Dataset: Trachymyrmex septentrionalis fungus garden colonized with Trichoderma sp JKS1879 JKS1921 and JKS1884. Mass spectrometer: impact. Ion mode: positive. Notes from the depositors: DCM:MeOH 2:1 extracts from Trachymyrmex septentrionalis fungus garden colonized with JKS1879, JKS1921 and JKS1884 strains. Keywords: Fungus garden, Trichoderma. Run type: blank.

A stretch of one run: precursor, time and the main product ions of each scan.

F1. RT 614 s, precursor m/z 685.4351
tall (>50%): m/z 685.434

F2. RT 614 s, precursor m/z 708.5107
tall (>50%): m/z 495.262 551.323 607.386
medium (15-50%): m/z 439.200 496.265 552.329 608.387 663.450 664.454
short (<15%): m/z 383.140 440.204 497.269 553.332 609.392 665.462

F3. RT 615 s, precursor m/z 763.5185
tall (>50%): m/z 101.074
medium (15-50%): m/z 102.130
short (<15%): m/z 98.073 100.110 164.007 184.071 191.027 195.002 285.208 451.217 496.272 559.504

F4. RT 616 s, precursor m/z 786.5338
tall (>50%): m/z 124.088 184.072
short (<15%): m/z 111.046 117.094 123.040 123.093 125.005 125.084 145.103 147.112 185.076 195.012 224.881 274.167 495.276 551.326 551.358 607.407 608.425 614.278 664.466 783.616

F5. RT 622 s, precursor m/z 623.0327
tall (>50%): m/z 540.005 623.032
medium (15-50%): m/z 300.325 393.966 413.977 415.972 475.981 477.988 558.013 620.709
short (<15%): m/z 125.992 289.944 311.951 329.956 331.949 332.938 333.949 351.953 353.955 455.984 457.982 541.007

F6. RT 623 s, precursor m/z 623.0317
tall (>50%): m/z 540.007 623.032
medium (15-50%): m/z 300.325 331.951 393.972 413.976 415.976 455.985 475.995 477.988 558.016 620.709
short (<15%): m/z 204.065 204.975 289.937 311.955 352.953 353.961 354.936 373.967 478.989 559.018

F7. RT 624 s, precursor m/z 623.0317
tall (>50%): m/z 477.989 540.006 623.032
medium (15-50%): m/z 300.325 331.956 393.970 413.977 455.991 475.994 558.014 620.718
short (<15%): m/z 269.932 282.277 289.955 309.953 329.960 333.945 351.958 415.977 457.986 541.007 559.012

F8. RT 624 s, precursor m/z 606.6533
tall (>50%): m/z 606.658
short (<15%): m/z 94.938 95.089 107.972 163.075 167.006 185.132 213.122 219.001 221.110 237.112 280.297 284.906 296.331 296.962 328.353 340.377 341.354 352.390 561.995 574.414 604.650

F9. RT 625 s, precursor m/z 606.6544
tall (>50%): m/z 606.656
short (<15%): m/z 133.984 158.967 162.052 213.045 267.278 275.159 282.317 283.260 284.334 296.323 299.078 322.348 323.333 351.157 352.389 356.390 380.981 442.193 548.971 603.564 604.385

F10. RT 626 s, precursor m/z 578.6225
tall (>50%): m/z 282.278 578.619
medium (15-50%): m/z 270.314 299.311 300.321
short (<15%): m/z 135.001 154.156 230.041 239.237 268.302 280.124 281.295 288.119 295.295 296.323 313.286 338.375 352.401 537.531 562.628 576.441 576.645

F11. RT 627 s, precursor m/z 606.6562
tall (>50%): m/z 606.654
short (<15%): m/z 101.072 123.118 163.946 225.115 238.077 267.272 270.311 285.018 296.332 305.080 307.128 323.328 328.343 338.381 339.348 352.350 492.503 562.961 590.656 604.444 604.679

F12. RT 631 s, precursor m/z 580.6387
tall (>50%): m/z 282.281 578.621 580.632
medium (15-50%): m/z 299.303 300.328 301.330 324.364
short (<15%): m/z 256.278 267.110 268.297 269.291 281.291 282.316 283.279 296.332 310.345 323.335 325.321 367.135 411.182 537.527 577.649

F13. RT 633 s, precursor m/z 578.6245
tall (>50%): m/z 578.625
medium (15-50%): m/z 300.321
short (<15%): m/z 203.158 240.235 267.262 270.317 281.285 282.277 295.299 296.326 299.306 323.333 324.364 326.345 326.375 338.384 343.218 352.390 563.625 576.431 576.617 576.671

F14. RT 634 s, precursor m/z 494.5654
tall (>50%): m/z 494.561
medium (15-50%): m/z 338.372 492.551
short (<15%): m/z 132.983 184.166 211.206 240.268 265.085 268.299 272.286 275.204 288.126 300.327 301.333 316.794 319.794 326.816 343.811 356.385 363.175 405.216 459.832

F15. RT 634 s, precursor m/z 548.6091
tall (>50%): m/z 267.264 296.332 548.608
medium (15-50%): m/z 95.090 105.069 151.081 165.043 193.014 199.040 252.078 268.265 282.309 285.334 298.313 298.354 300.332 326.379 343.380 356.383 545.370 545.404 546.357

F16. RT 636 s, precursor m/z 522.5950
tall (>50%): m/z 522.594
medium (15-50%): m/z 268.298 296.330
short (<15%): m/z 118.967 158.968 239.234 242.287 267.265 269.300 270.311 271.312 282.327 284.325 297.334 300.326 334.365 352.358 370.361 441.804 506.554 520.543 520.582

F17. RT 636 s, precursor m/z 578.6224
tall (>50%): m/z 578.617
medium (15-50%): m/z 282.279 295.303 300.324 576.646
short (<15%): m/z 116.079 201.192 239.235 268.300 270.313 275.275 296.320 297.329 299.301 314.054 322.027 324.352 326.369 327.343 352.398 537.516 575.406

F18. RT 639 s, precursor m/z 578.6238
tall (>50%): m/z 578.621
medium (15-50%): m/z 267.264 300.325
short (<15%): m/z 135.113 155.143 175.029 214.957 239.227 270.305 271.318 281.295 282.283 282.319 301.326 309.021 323.331 324.353 326.376 327.387 519.273 563.630 576.628

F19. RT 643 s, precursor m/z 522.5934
tall (>50%): m/z 522.591
medium (15-50%): m/z 268.296 296.329
short (<15%): m/z 111.122 155.141 212.235 217.999 256.296 269.303 270.321 272.293 282.310 297.330 310.097 329.367 336.357 352.356 354.374 370.375 445.856 506.570 520.560

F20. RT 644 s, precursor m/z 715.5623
tall (>50%): m/z 433.305
medium (15-50%): m/z 434.309 715.554
short (<15%): m/z 149.142 151.092 173.095 176.067 229.075 284.981 291.103 311.074 358.903 378.325 393.299 420.885 433.253 434.262 435.323 477.463 564.971 672.565 713.461

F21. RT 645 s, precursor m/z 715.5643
tall (>50%): m/z 433.307
medium (15-50%): m/z 434.312 715.563
short (<15%): m/z 96.088 132.071 159.112 163.117 174.099 191.940 201.167 239.100 280.152 376.311 377.306 380.434 430.094 433.137 435.306 436.298 553.025 699.547 712.577

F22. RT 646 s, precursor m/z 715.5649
tall (>50%): m/z 433.308
medium (15-50%): m/z 434.307 715.564
short (<15%): m/z 173.107 377.321 433.250 435.308 459.230 504.221 538.916 697.555 713.538

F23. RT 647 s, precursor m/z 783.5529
tall (>50%): m/z 184.073 433.307 434.312 715.560 716.566
short (<15%): m/z 124.089 179.063 290.025 305.241 308.984 319.250 420.006 435.308 435.345 536.153 543.026 558.916 697.569 717.583 781.501 783.545

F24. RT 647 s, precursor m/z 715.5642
tall (>50%): m/z 433.308
medium (15-50%): m/z 434.312 715.566
short (<15%): m/z 108.095 435.312 697.549

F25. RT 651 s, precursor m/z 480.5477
tall (>50%): m/z 480.548
short (<15%): m/z 157.146 165.051 165.928 225.114 225.238 226.252 256.297 268.302 282.311 283.310 286.310 300.333 307.144 313.096 328.363 352.393 394.437 411.239 414.252 435.236 462.326

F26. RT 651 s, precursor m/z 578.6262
tall (>50%): m/z 578.630
medium (15-50%): m/z 300.326 576.646
short (<15%): m/z 111.120 120.083 213.004 221.222 239.231 267.258 268.280 270.288 271.317 282.308 295.293 296.340 298.344 300.287 301.334 562.598 562.657 575.411 576.408

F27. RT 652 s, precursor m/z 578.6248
tall (>50%): m/z 578.623
medium (15-50%): m/z 300.325
short (<15%): m/z 123.046 181.084 188.026 200.204 247.130 270.312 271.315 272.296 282.272 282.309 283.124 284.330 295.296 301.307 324.364 352.404 472.987 562.636 576.437 576.630

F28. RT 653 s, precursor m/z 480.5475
tall (>50%): m/z 480.548
short (<15%): m/z 114.900 153.980 176.081 203.067 228.263 256.303 263.003 268.279 282.311 300.326 329.367 352.388 356.389 394.220 394.437 462.996

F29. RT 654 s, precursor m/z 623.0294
tall (>50%): m/z 540.003 623.030
medium (15-50%): m/z 300.323 351.959 393.970 413.979 415.967 455.984 475.992 477.990 558.013 620.708
short (<15%): m/z 282.272 289.950 331.948 340.353 352.383 353.953 433.986 540.993 557.964 621.415

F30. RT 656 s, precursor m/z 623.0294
tall (>50%): m/z 540.004 623.028
medium (15-50%): m/z 300.325 477.989 558.018 620.703
short (<15%): m/z 244.923 269.933 289.942 311.945 329.958 331.952 351.943 353.957 354.947 393.970 413.971 415.967 455.992 475.996 541.024 621.424

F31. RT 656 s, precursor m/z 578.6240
tall (>50%): m/z 578.621
medium (15-50%): m/z 300.325
short (<15%): m/z 239.222 239.238 240.234 247.132 253.050 267.261 271.327 282.287 296.335 297.302 301.334 324.356 326.373 327.389 354.137 496.998 561.563 562.636 576.406 576.647

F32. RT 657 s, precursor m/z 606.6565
tall (>50%): m/z 606.653
short (<15%): m/z 97.066 133.976 145.025 219.051 226.952 267.283 271.118 282.319 284.329 296.334 323.329 326.370 328.348 340.387 341.201 352.392 357.389 370.385 463.130 590.608 604.665

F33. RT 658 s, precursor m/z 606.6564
tall (>50%): m/z 606.655
short (<15%): m/z 123.116 177.073 217.041 251.122 267.268 282.317 284.259 284.313 310.342 323.337 328.374 329.363 340.386 352.388 356.389 362.215 370.364 403.961 442.991 590.671 604.640

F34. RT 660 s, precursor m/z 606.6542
tall (>50%): m/z 606.652
short (<15%): m/z 216.923 233.039 282.313 284.326 285.331 291.156 295.280 296.325 297.334 323.332 326.338 328.358 338.392 352.401 590.613 590.680 604.649

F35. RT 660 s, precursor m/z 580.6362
tall (>50%): m/z 300.325 578.621 580.636
medium (15-50%): m/z 282.282 295.295 324.359
short (<15%): m/z 95.087 163.150 169.161 239.234 254.282 267.120 267.265 268.307 277.145 301.320 323.342 338.374 356.383 562.627 563.629 578.493

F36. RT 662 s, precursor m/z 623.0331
tall (>50%): m/z 540.005 623.030
medium (15-50%): m/z 300.284 300.325 393.966 455.985 477.985 558.017 620.703
short (<15%): m/z 158.968 282.272 282.298 284.302 301.332 331.947 351.952 413.970 415.970 457.975 475.994 541.006 621.431

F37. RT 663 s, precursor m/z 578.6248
tall (>50%): m/z 578.622
medium (15-50%): m/z 270.314 300.325 576.635
short (<15%): m/z 176.071 200.200 204.064 219.034 269.321 272.252 295.308 296.301 297.128 324.360 326.365 327.384 357.388 380.984 410.319 426.926 562.633 575.410

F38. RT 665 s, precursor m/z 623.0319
tall (>50%): m/z 300.323 540.005 623.033
medium (15-50%): m/z 291.938 301.332 331.948 393.978 413.980 415.974 455.982 475.985 477.989 558.020 620.703 621.412
short (<15%): m/z 284.327 287.951 329.956 353.954 354.954 541.011 620.629

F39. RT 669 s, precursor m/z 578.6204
tall (>50%): m/z 578.617
medium (15-50%): m/z 300.324
short (<15%): m/z 95.087 105.063 111.108 176.067 239.234 240.240 243.935 254.280 267.272 282.274 300.273 301.323 310.342 323.332 324.349 326.373 333.279 425.228 495.076 576.654

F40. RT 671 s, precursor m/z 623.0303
tall (>50%): m/z 455.985 477.990 540.001 620.695 623.030
medium (15-50%): m/z 300.320 301.329 331.956 333.936 373.954 393.978 415.970 457.984 475.992 540.995 558.012 620.651 621.520
short (<15%): m/z 284.324 296.336 340.353 349.965

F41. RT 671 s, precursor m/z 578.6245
tall (>50%): m/z 578.624
medium (15-50%): m/z 270.318 295.300 300.323
short (<15%): m/z 142.155 149.125 243.054 257.261 267.259 268.307 277.148 296.291 296.327 299.278 326.336 326.376 328.208 352.389 520.584 562.627 575.419 576.639

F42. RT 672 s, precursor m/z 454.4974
tall (>50%): m/z 282.313 284.331 300.323 452.519
medium (15-50%): m/z 283.326 298.321 454.495
short (<15%): m/z 142.164 150.984 171.192 176.073 184.985 209.076 216.228 227.103 254.282 268.296 301.325 328.369 340.402 357.108 437.456

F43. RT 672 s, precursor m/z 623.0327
tall (>50%): m/z 540.007 623.033
medium (15-50%): m/z 300.326 393.967 475.990 477.987 541.008 558.012 620.711
short (<15%): m/z 131.038 237.117 287.946 300.289 301.327 331.948 349.976 353.959 413.974 415.963 476.994 478.990 621.411

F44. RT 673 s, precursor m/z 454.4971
tall (>50%): m/z 282.318 300.325 452.517
medium (15-50%): m/z 216.235 283.321 284.332 301.328
short (<15%): m/z 113.064 135.003 144.175 171.011 184.196 200.240 211.085 228.267 235.132 241.279 247.073 310.313 393.286 407.235 412.963

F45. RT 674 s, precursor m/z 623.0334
tall (>50%): m/z 300.328 477.991 540.010 623.031
medium (15-50%): m/z 282.281 282.317 331.952 393.975 415.980 455.986 475.988 558.017 620.713
short (<15%): m/z 285.949 290.940 301.325 340.399 351.960 353.951 541.007 602.025 620.643

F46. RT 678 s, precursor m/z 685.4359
tall (>50%): m/z 685.435
short (<15%): m/z 123.046 162.123 185.133 231.049 231.088 247.014 249.087 300.292 303.025

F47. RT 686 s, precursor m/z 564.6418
tall (>50%): m/z 282.278 310.310 564.643
short (<15%): m/z 281.294 283.283 284.294 284.332 299.305 300.307 309.324 311.312 312.364 327.334 328.336 562.630

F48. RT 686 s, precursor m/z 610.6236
tall (>50%): m/z 282.279 310.309
medium (15-50%): m/z 281.295 283.281 299.304 300.303 309.324 311.310 327.334 607.652 608.667
short (<15%): m/z 282.318 284.286 296.332 312.323 323.324 328.338 338.385 352.344 356.379 565.564 566.565

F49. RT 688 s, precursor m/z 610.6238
tall (>50%): m/z 282.279 310.311 608.664
medium (15-50%): m/z 281.292 283.286 299.307 309.325 311.312 327.337 328.356 607.660
short (<15%): m/z 245.261 300.307 327.276 352.387 354.384 370.372 370.402 389.320 565.578 566.560 606.658

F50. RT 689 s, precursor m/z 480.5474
tall (>50%): m/z 480.548
medium (15-50%): m/z 356.388
short (<15%): m/z 96.095 164.120 193.085 207.228 218.040 256.303 282.274 282.316 284.333 286.303 300.319 329.359 338.373 356.146 357.386 379.272 382.366 419.298 426.462 478.536

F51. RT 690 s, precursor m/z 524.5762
tall (>50%): m/z 522.600 524.573
medium (15-50%): m/z 268.300 296.332
short (<15%): m/z 124.088 156.172 212.234 239.233 240.268 269.299 271.316 284.336 297.336 298.304 300.324 323.335 324.363 328.355 340.390 352.384 354.371 506.571

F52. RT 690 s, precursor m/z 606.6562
tall (>50%): m/z 606.652
short (<15%): m/z 266.276 267.269 268.263 282.284 282.326 283.319 284.289 296.339 302.974 310.318 323.329 324.288 326.364 327.334 339.384 352.392 433.377 478.240 590.642 599.035 604.660

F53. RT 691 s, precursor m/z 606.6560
tall (>50%): m/z 606.653
short (<15%): m/z 179.070 207.993 267.268 269.303 282.312 287.026 297.342 299.308 300.321 310.314 323.327 324.335 326.379 328.359 335.144 338.383 370.373 590.675 603.411 604.636 604.664

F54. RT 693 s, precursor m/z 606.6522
tall (>50%): m/z 606.649
short (<15%): m/z 107.089 109.107 177.020 267.265 268.274 282.276 282.312 296.333 309.323 310.316 323.332 328.362 352.388 353.396 354.381 356.385 371.368 590.642 603.371 604.448 604.635

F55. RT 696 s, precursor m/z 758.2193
tall (>50%): m/z 239.097 299.060 359.029
medium (15-50%): m/z 149.048 167.059 225.044 240.097 300.063 360.027 415.035 429.084
short (<15%): m/z 168.057 184.075 226.049 281.050 345.972 355.061 356.067 357.054 361.022 373.070 503.121

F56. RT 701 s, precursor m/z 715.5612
tall (>50%): m/z 433.307
medium (15-50%): m/z 434.311 715.561
short (<15%): m/z 147.090 157.106 183.067 281.267 582.533

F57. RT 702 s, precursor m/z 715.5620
tall (>50%): m/z 433.308
medium (15-50%): m/z 434.314 715.565
short (<15%): m/z 109.026 133.980 173.103 176.129 236.164 378.323 380.332 405.331 435.311 474.346 697.549

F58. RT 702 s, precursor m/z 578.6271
tall (>50%): m/z 578.623
medium (15-50%): m/z 268.300 300.326
short (<15%): m/z 133.107 199.149 239.236 245.189 267.265 282.274 295.301 296.347 299.294 323.324 324.362 326.383 339.391 350.393 407.221 575.301 575.411 576.385 576.637

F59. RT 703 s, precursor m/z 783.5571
tall (>50%): m/z 433.309 715.563
medium (15-50%): m/z 184.074 434.307 716.568
short (<15%): m/z 147.120 189.011 195.005 284.758 297.189 435.328 717.563 781.195 781.741

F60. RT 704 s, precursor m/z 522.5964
tall (>50%): m/z 522.595
medium (15-50%): m/z 268.301 296.328
short (<15%): m/z 196.021 197.074 249.110 251.116 252.881 268.273 269.301 270.317 272.292 282.321 284.337 297.331 298.371 354.376 366.419 387.197 477.399 506.517 520.579

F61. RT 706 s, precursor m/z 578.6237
tall (>50%): m/z 300.325 578.627
medium (15-50%): m/z 576.639
short (<15%): m/z 153.057 165.130 191.187 239.239 267.274 269.290 270.311 272.286 296.298 323.246 323.330 325.358 326.389 329.212 335.169 341.393 365.324 444.916 576.576

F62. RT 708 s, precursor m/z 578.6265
tall (>50%): m/z 578.620
medium (15-50%): m/z 300.327 326.373
short (<15%): m/z 153.048 166.104 207.155 239.232 246.102 268.293 270.315 272.157 282.311 296.334 298.347 301.338 323.341 327.378 352.398 412.069 562.619 575.399 576.629

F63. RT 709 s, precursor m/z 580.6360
tall (>50%): m/z 578.624 580.634
medium (15-50%): m/z 300.324 301.329
short (<15%): m/z 109.105 254.282 268.242 268.299 281.302 282.278 282.308 285.337 295.301 296.332 297.336 299.298 314.305 324.354 326.374 338.367 577.319 577.623
